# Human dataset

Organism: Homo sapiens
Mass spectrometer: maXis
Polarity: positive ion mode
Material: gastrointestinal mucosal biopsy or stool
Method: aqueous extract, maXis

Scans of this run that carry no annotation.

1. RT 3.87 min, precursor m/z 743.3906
strong (>30%): 120.0799 129.1014 155.0823 167.0939 197.1262 216.0916 226.1445 227.1050 230.1488 237.1225 240.1346 250.1159 268.1297 318.1417 323.1715 363.1999 487.1712 492.2831 547.2762 572.3119 628.3322 646.3314 725.3865 741.4340
medium (5-30%): 173.0779 199.1069 269.1310 275.1676

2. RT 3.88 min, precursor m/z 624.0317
strong (>30%): 622.0289
medium (5-30%): 477.9873 540.0046
weak (<5%): 393.9693 455.9848 475.9928 558.0152 624.0319

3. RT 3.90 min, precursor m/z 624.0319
strong (>30%): 622.0287
medium (5-30%): 477.9882 540.0038
weak (<5%): 393.9695 475.9919 558.0140 624.0318

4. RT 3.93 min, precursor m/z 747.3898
strong (>30%): 129.1021 155.0795 167.0813 169.1317 173.1273 227.1030 228.1687 230.1487 268.1284 323.1687 339.1972 370.7039 387.1842 393.2097 466.2261 474.2682 492.2788 493.2833 547.2872 586.3123 589.3275 646.3488 740.3905 741.4012
medium (5-30%): 127.0875 136.0755 199.1079 258.1428

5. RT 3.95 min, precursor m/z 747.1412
strong (>30%): 129.1008 136.0742 155.0805 230.1484 370.6991 492.2817 740.3920 741.3959
medium (5-30%): 167.0812 169.1329 192.1033 199.1070 201.1207 227.1052 237.1199 250.1180 268.1266 295.1705 371.1987 393.2151 418.2285 438.2383 474.2689 493.2818 586.3137 643.3376 646.3546 688.3993

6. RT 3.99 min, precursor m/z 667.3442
strong (>30%): 129.1010 586.3157 622.0269
medium (5-30%): 110.0709 120.0805 136.0734 157.0975 167.0806 169.0960 173.0723 183.1468 197.1285 199.1070 214.1114 219.1333 226.1556 227.1016 230.1479 257.1562 258.1446 267.1068 310.1725 312.1544 318.1694 427.1658 536.2449 622.1042 623.0347

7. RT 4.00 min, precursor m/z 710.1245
strong (>30%): 120.0796 129.1017 155.0819 169.0969 169.1331 197.1279 199.1061 230.1497 240.1339 312.1517 329.2167
medium (5-30%): 130.1031 136.0761 141.1010 198.1296 250.1168 256.1649 268.1259 296.1995 378.1960 419.1922 455.2115 492.7707 493.2646 547.2878 628.3397 646.3534 658.3362

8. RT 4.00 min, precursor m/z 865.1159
strong (>30%): 169.1333 197.1280 740.3946
medium (5-30%): 129.1022 155.0829 172.1080 199.1079 227.0987 230.1514 252.1337 258.1468 268.2015 296.1966 318.1450 418.2304 466.2265 547.2902 586.3239 613.3215 628.3449 643.3419 646.3514 647.3576 648.3480 648.3838 741.3922 841.4310 865.1068

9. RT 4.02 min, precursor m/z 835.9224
strong (>30%): 129.1022 155.0810 169.1334 197.1295 226.1210 230.1477 403.2189 419.1877 547.2798 646.3517 755.3874
medium (5-30%): 136.0750 185.0919 199.1071 226.1556 241.1367 269.1158 323.1710 357.2102 393.1951 603.3211 620.8488 622.0275 628.3464 670.3095 713.3631 720.8624 756.3897

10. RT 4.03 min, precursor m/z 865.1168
strong (>30%): 129.1018 169.1331 197.1259 740.3873
medium (5-30%): 136.0756 138.0584 155.0815 167.0785 169.0961 186.0801 199.1079 226.1133 227.1046 227.1371 230.1501 318.1447 323.1695 355.1977 400.2162 419.1953 486.2531 547.2800 613.3204 628.3382 644.3547 646.3516 713.3462 741.3915

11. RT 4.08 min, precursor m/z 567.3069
strong (>30%): 120.0809 129.1021 166.0846 223.1055 227.1017 230.1481 256.1654 329.2183
medium (5-30%): 121.0829 127.0859 177.1016 185.0901 197.1260 199.1059 210.1596 213.0875 230.1106 242.1113 311.2075 327.2005 334.1572 341.1454 355.1951 426.2759 428.2858 483.2910 484.2933 564.3458

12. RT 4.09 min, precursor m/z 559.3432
strong (>30%): 129.1012 171.1119 245.1830 252.1106 260.1080 287.1664 297.1552 315.1632 400.2554
medium (5-30%): 159.0906 173.1276 174.0854 183.1139 195.1096 201.1234 202.0833 211.1816 226.1552 228.1335 240.1343 243.1650 244.1309 269.1603 298.1605 332.2388 339.0889 382.2435 383.2348

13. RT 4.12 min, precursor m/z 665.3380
strong (>30%): 622.0272
medium (5-30%): 120.0799 129.1018 130.0865 136.0770 155.0788 156.0745 171.0717 180.1130 181.0920 183.1490 209.0997 213.0896 226.1221 227.1013 242.1135 242.1822 245.1342 337.1883 339.1967 439.2192 540.0057 575.2560 595.3205 623.0312 624.0389 640.2947 656.3554

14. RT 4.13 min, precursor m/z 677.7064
strong (>30%): 110.0703 112.0384 226.0819 235.1187 244.0924 519.7998
medium (5-30%): 129.1011 132.1019 166.0606 184.0717 186.1229 199.1068 207.1235 227.1030 266.1613 284.1236 315.1652 343.1576 363.2108 520.2994 536.2819 537.2740 553.3081 622.3624 623.3668 632.3493 650.3585 651.3627

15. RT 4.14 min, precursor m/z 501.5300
strong (>30%): 129.1022 136.0753 155.0792 199.1068 226.1180 227.1033 242.1863 304.1659 339.2040
medium (5-30%): 110.0743 120.0818 127.0845 147.1104 166.0840 183.1484 197.1237 210.1581 215.1548 231.1489 248.1590 258.1592 286.1541 311.2025 349.1465 390.2545 401.2176 411.7204 474.2721

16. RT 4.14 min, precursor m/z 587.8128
strong (>30%): 114.0556 129.1001 130.0641 131.0793 159.0918 169.1319 209.0923 213.1245 227.1110 477.2159 508.7770 587.8136
medium (5-30%): 120.0789 160.0912 166.0560 199.1104 211.1443 230.1007 235.1179 274.1180 339.1730 414.2505 456.2543 464.7448 469.7428 473.2681 540.2563 558.0153

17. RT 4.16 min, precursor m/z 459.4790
strong (>30%): 110.0711 120.0805 136.0753 235.1185 237.1238
medium (5-30%): 119.0488 121.0836 129.1016 130.0858 137.0776 147.1130 162.1027 166.0607 174.0903 192.1005 195.0853 200.1020 207.1236 212.1174 225.0982 246.1801 253.0916 257.1387 282.1190 283.1431 285.1349 382.1472 400.1587

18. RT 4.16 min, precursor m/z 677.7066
strong (>30%): 226.0817 235.1177 244.0908
medium (5-30%): 110.0711 112.0405 129.1013 132.1009 155.0812 166.0603 184.0716 186.1221 199.1081 207.1249 227.1002 256.1300 266.1588 284.1216 298.1378 311.6855 315.1661 316.1644 343.1602 363.2140 519.7995 520.2971 553.3105 622.3641 650.3613

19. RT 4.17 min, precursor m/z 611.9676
strong (>30%): 110.0716 136.0756 183.1483 211.1437 235.1182 237.1233 265.1202 282.2144 310.2121
medium (5-30%): 120.0798 129.1031 147.1127 159.1105 187.1060 193.0973 212.1464 215.1381 227.1232 238.1264 246.1792 284.1571 285.1368 364.1867 397.2433 425.2713 496.3097 497.2102 610.2867

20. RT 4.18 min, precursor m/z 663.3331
strong (>30%): 169.0963 252.1332 270.1446 622.0279 663.3339
medium (5-30%): 129.1014 141.1014 166.0861 169.1339 170.0981 173.0936 187.1431 188.1458 199.1063 215.1389 226.1179 226.1516 229.1164 263.1039 271.1461 281.1126 330.1663 337.2230 355.2329 365.2172 401.2006 498.2527 499.2576

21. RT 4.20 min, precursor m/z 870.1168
strong (>30%): 129.1012 169.1329 197.1278 296.1984 755.3893
medium (5-30%): 132.0734 155.0790 157.0974 200.1077 201.1242 226.1194 226.1567 243.1063 287.1272 295.1808 298.1281 299.1745 401.1837 454.2643 466.2510 468.2573 547.2830 551.3165 609.3026 621.3166 646.3480 733.3884 856.4340

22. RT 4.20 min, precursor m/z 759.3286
strong (>30%): 110.0712 120.0797 129.0999 155.0837 195.1119 199.1088 227.0996 240.1349 295.1756 356.1374 439.2253 456.7195 602.0164
medium (5-30%): 136.0602 157.0987 181.0985 197.1297 230.0985 230.1491 241.1173 247.1427 313.1497 400.1779 413.1784 557.2871 558.3009 569.2970 597.3000

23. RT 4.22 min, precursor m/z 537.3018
strong (>30%): 129.1016 187.0712 226.1183 227.1021 242.1833
medium (5-30%): 120.0798 130.1061 155.0803 181.1292 183.1486 186.0872 195.1132 199.1053 204.0977 226.1518 245.1284 304.1651 311.2050 326.1637 337.1564 339.2016 374.1711 389.2512 395.1580 413.1672 430.1901 452.2133 469.3076

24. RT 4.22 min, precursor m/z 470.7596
strong (>30%): 120.0795
medium (5-30%): 121.0824 129.0993 130.0622 130.0848 136.0734 143.1145 145.1015 166.0847 167.0819 169.0990 171.1129 173.0905 181.0959 191.1237 199.1020 200.1069 201.1184 207.1110 209.1243 229.1220 233.1618 249.1678 256.1288 282.1450 349.2044 428.2525 446.2581

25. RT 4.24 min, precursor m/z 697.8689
strong (>30%): 129.1020 169.1329 187.1432 197.1281 215.1375
medium (5-30%): 120.0803 130.0857 142.1217 147.1126 155.0807 170.1365 183.1476 198.1302 199.1068 200.1375 201.1257 211.1441 218.1500 221.1293 227.1031 280.1638 284.1241 289.1855 298.1372 298.1760 310.2100 311.2115 390.2314

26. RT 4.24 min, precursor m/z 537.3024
strong (>30%): 129.1020 187.0717 199.1069 226.1177 227.1032
medium (5-30%): 120.0797 155.0793 183.1464 186.0875 204.0953 217.1320 242.1850 245.1281 258.1603 304.1641 311.2059 339.2026 353.2192 355.1603 389.2541 395.1556 413.1689 430.1894 451.3000 452.2103 467.2941 469.3080 530.2606

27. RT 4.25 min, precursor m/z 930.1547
strong (>30%): 120.0798 129.1015 166.0856 198.1232 199.1073 216.1341 226.1173 227.1021 230.1498 256.1651 315.2014 487.2312
medium (5-30%): 115.0852 130.1043 155.0798 177.1003 197.1283 217.1366 223.1063 228.1012 269.1269 297.1913 298.1766 341.1471 498.2664 563.2436 582.3614 611.3476

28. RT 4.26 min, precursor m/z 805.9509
strong (>30%): 110.0717 120.0810 129.1018 155.0810 156.0779 181.0944 187.0732 195.1158 199.1077 226.1165 227.1019 230.1491 242.1836 304.1653 389.2531 430.1938 431.1963 452.2178 453.2097 467.2124 467.2949 529.2636 539.2866 566.3623 805.9550
medium (5-30%): 204.1004 311.2031 390.2512

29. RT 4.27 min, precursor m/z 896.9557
strong (>30%): 454.2662 551.3202
medium (5-30%): 120.0820 126.0551 129.1012 136.0758 146.0951 159.0878 195.1123 226.1178 227.1052 242.1488 292.1299 323.1727 357.2149 358.2167 379.1622 420.2226 455.2673 508.2099 552.3220 606.3262 652.3636 896.9642
weak (<5%): 239.1513 340.1863 362.1399 553.3185

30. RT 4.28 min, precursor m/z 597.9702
strong (>30%): 120.0805 129.1041 136.0759 195.1133 201.1225 211.1442 223.1073 226.1196 242.1515 340.1889 357.2126
medium (5-30%): 110.0723 119.0505 130.0443 141.1001 181.0972 197.1288 199.1079 212.1008 227.1032 243.1388 260.1560 280.1658 323.1722 386.1935 410.2204 471.7312 551.3160

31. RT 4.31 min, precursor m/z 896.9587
strong (>30%): 156.0778 357.2146 454.2667 551.3207
medium (5-30%): 101.0704 110.0705 129.1040 136.0770 155.0827 159.0935 197.1298 212.1042 221.1288 226.1183 227.1033 260.1068 298.1336 340.1620 358.2130 359.1693 411.1939 420.2245 455.2713 542.2408 552.3235 560.2527 613.2943 652.3642

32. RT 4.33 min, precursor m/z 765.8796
strong (>30%): 110.0711 120.0796 129.1011 156.0770 195.0743 199.1077 209.0869 224.1015 227.1012 238.1178 241.0774 241.1164 244.1308 254.1127 272.1224 313.1505 356.1364 386.1931 398.1548 415.1784 428.2429 456.7180 467.2112 468.2093 541.2117 557.2880 569.2940 711.3687

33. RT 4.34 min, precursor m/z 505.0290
strong (>30%): 120.0796 129.1017 155.0809 226.1173 227.1055
medium (5-30%): 110.0689 130.0840 136.0752 147.1123 181.1341 193.0963 198.1219 199.1050 201.1186 204.1317 209.0924 217.1336 229.0907 242.1841 248.1590 256.1641 258.1594 304.1644 305.1716 311.2048 324.1642 371.2427 374.1703

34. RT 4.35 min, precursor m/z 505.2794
strong (>30%): 120.0805 129.1021 226.1182 227.1026
medium (5-30%): 110.0708 130.0838 132.1015 136.0753 155.0795 183.1499 186.1264 198.1261 199.1088 201.0863 204.1314 238.1547 242.1851 248.1601 254.1480 255.0981 304.1674 311.2082 339.1988 366.1735 370.1579 389.2541 390.2527 419.1998

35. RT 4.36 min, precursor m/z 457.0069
strong (>30%): 110.0710 120.0795 129.1008 143.0793 155.0806 173.1261 185.0919 223.1518 226.1550 235.1053 246.1788
medium (5-30%): 121.0783 127.0859 152.0524 153.1010 165.0524 166.0866 178.1367 183.1129 191.0839 207.1542 213.0882 217.0971 251.1473 263.1031 283.1731 284.1779 364.2257

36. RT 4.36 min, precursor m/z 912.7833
strong (>30%): 129.1021 159.0903 241.1310 242.1504 243.1327 258.1581 260.1600 339.1991 598.3584
medium (5-30%): 120.0811 132.0794 132.0985 155.0832 172.1107 223.0991 225.1225 226.1184 245.1308 247.1301 286.1560 288.1554 301.1376 467.2551 468.2593 479.2361 668.3717 810.4683 874.4285

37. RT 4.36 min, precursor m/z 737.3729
strong (>30%): 120.0809 129.1017 185.1610 199.1086
medium (5-30%): 129.0644 130.1040 136.0791 143.0752 153.0639 155.0831 159.0921 159.1107 169.1315 183.1524 187.0674 195.0709 197.1302 199.0733 201.1243 209.1400 213.0840 213.1552 217.0804 228.0957 427.1656 503.2310 700.3869 726.3738

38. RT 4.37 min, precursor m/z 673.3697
strong (>30%): 129.1026 199.1068 227.1018 389.2517
medium (5-30%): 110.0720 120.0831 130.1033 137.0816 155.0803 159.0883 198.1242 209.0869 217.1326 226.1180 226.1534 230.0756 231.1481 242.1855 248.1594 258.1598 304.1638 305.1675 309.1577 339.2004 419.2007 419.7038 572.2826 590.2478

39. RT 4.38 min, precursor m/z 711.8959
strong (>30%): 129.1021 242.1849 565.2955
medium (5-30%): 110.0728 120.0795 136.0741 147.1145 155.0799 169.1319 199.1092 221.0935 226.1180 227.1028 230.1473 231.1494 245.1308 248.1629 265.1168 294.1417 304.1640 311.2043 389.2533 401.1803 419.1871 467.2832 566.3022 567.2993 693.3914

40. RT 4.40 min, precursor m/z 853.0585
strong (>30%): 104.0525 292.0775 305.0979 408.1077 431.1400 465.1275 466.1275 485.2347
medium (5-30%): 129.1006 169.0985 185.0925 199.1057 238.1171 256.1269 258.0886 306.0988 335.1215 339.1638 357.1758 374.2007 402.2413 432.1470 467.1268 467.2210 536.1631 588.3058 768.8914 769.3858

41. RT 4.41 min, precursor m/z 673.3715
strong (>30%): 129.1009 226.1181 304.1615 424.7380
medium (5-30%): 110.0698 111.0749 120.0793 136.0757 155.0802 169.0653 186.1194 195.1149 197.1264 203.1016 213.1679 242.1854 245.1296 311.2101 356.2068 387.1642 410.2419 410.7455 467.2952 469.2330 562.2408 572.2875 597.3262 601.3120

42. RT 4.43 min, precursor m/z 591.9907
strong (>30%): 129.1020 136.0756 165.0543 182.0816 193.0968 199.1069 226.1159 227.1021 239.1015 304.1632 389.2517
medium (5-30%): 119.0484 120.0805 137.0774 147.0429 155.0805 183.0831 197.1274 213.0864 242.1857 245.1267 246.1842 311.2039 339.2026 349.1498 355.1628 467.2914 576.2190

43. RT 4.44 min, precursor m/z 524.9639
strong (>30%): 120.0799 129.1022
medium (5-30%): 102.0590 110.0698 121.0819 136.0765 157.1358 159.0894 159.1111 166.1036 170.1008 181.1002 185.0853 187.1063 197.1242 211.1441 216.1378 224.1323 225.1275 233.1643 234.1655 240.1331 251.1485 272.1648 288.1415 302.1696 401.2274 450.2521

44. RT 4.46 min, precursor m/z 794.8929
strong (>30%): 101.0712 129.1017 136.0766 157.0963 161.0914 171.0757 189.0871 212.1044 228.1329 270.1424 295.1641 711.9336
medium (5-30%): 120.0788 143.0799 157.0595 159.1134 171.1126 187.1079 200.1032 215.1461 228.0988 284.0819 288.1600 299.2076 314.1455 375.1879 412.1467 729.9321

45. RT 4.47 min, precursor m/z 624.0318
strong (>30%): 622.0294
medium (5-30%): 540.0048
weak (<5%): 331.9539 393.9698 415.9696 455.9872 475.9927 477.9881 558.0148

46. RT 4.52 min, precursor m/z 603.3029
strong (>30%): 110.0688 120.0794 129.1018 132.1023 136.0735 171.1122 195.1108 201.1204 213.0849 239.1492 454.2628
medium (5-30%): 104.0523 115.0835 130.0483 183.1497 185.0912 198.1246 202.1212 209.0960 212.0878 213.1302 242.1509 279.1373 342.1854 344.1542 396.2242 442.2087 482.2478

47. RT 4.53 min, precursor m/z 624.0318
strong (>30%): 622.0291
medium (5-30%): 540.0053
weak (<5%): 393.9698 413.9758 455.9873 475.9933 477.9880 558.0154 624.0323

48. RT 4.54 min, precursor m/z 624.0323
strong (>30%): 622.0292
medium (5-30%): 540.0044
weak (<5%): 393.9694 415.9706 455.9872 475.9930 477.9883 558.0156

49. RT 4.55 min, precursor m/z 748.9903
strong (>30%): 129.1018 136.0761 199.1056 226.1156 227.1019
medium (5-30%): 116.0780 120.0775 126.0528 158.0894 169.0973 169.1304 171.1159 173.1285 201.1234 215.1025 226.1490 228.1329 230.1495 231.1475 240.1426 284.1674 311.2047 359.1391 378.1994 454.2657 547.2803 622.0321 728.0692

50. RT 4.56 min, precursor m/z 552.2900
strong (>30%): 110.0710 120.0801 129.1019 233.1632 237.1353 269.1601
medium (5-30%): 103.0532 104.0565 111.0740 156.0768 164.1155 166.0605 178.1362 199.1781 209.1378 215.1021 220.1085 221.1378 223.1543 234.1663 245.0767 251.1526 256.1657 270.1603 336.1985 360.1023 365.2258 368.2303

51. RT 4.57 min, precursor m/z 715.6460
strong (>30%): 129.1019 565.2975
medium (5-30%): 120.0812 127.0846 130.1048 136.0755 147.1125 155.0817 169.1304 199.1076 217.1331 226.1178 227.1044 228.1062 230.1498 242.1859 245.1284 248.1605 304.1625 311.2066 318.1454 370.1623 371.2477 389.2517 419.1937 547.2894 566.2978 566.3617
